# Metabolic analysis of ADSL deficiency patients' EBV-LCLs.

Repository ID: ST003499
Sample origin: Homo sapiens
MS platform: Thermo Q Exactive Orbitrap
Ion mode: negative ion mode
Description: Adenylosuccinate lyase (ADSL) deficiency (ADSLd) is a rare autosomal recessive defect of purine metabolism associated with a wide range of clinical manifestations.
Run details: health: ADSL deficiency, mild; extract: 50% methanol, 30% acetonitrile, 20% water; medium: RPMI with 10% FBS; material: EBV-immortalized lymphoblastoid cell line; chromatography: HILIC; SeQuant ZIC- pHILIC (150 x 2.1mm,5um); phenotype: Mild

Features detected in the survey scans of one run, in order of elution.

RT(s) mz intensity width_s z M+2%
624 341.109 9.7e4 13 - -
624 313.001 7.9e4 10 - -
624 117.929 7.1e4 14 - -
624 329.046 5.3e4 8 - -
624 352.136 5.0e4 9 - -
624 268.739 4.7e4 10 - -
624 149.024 4.6e4 38 - -
625 219.167 8.6e4 9 - -
625 382.989 5.2e4 10 - -
625 123.020 4.8e4 14 - -
626 80.917 2.6e5 16 - -
626 166.957 1.5e5 23 - -
626 180.813 7.8e4 13 - -
626 298.985 6.6e4 8 - -
626 250.037 6.6e4 19 - -
626 134.865 5.8e4 10 - -
626 378.973 5.2e4 8 - -
626 190.072 4.8e4 11 - -
626 364.958 4.6e4 6 - -
628 174.955 2.8e5 14 - -
628 272.884 1.4e5 10 - -
628 188.939 1.3e5 11 - -
628 206.047 1.1e5 18 - -
628 206.950 9.3e4 13 - -
628 208.935 8.9e4 11 - -
628 222.765 8.5e4 14 - -
628 224.763 7.1e4 10 - -
628 234.922 5.7e4 9 - -
629 154.947 6.0e5 13 - -
629 162.960 3.9e5 11 - -
629 228.932 2.8e5 10 - -
629 125.900 2.7e5 18 - -
629 140.919 1.3e5 13 - -
629 195.906 1.2e5 18 - -
629 146.966 1.0e5 10 - -
629 313.931 9.3e4 9 - -
629 334.897 7.5e4 9 - -
629 262.908 6.1e4 8 - -
629 226.109 5.8e4 13 - -
629 312.915 4.8e4 8 - -
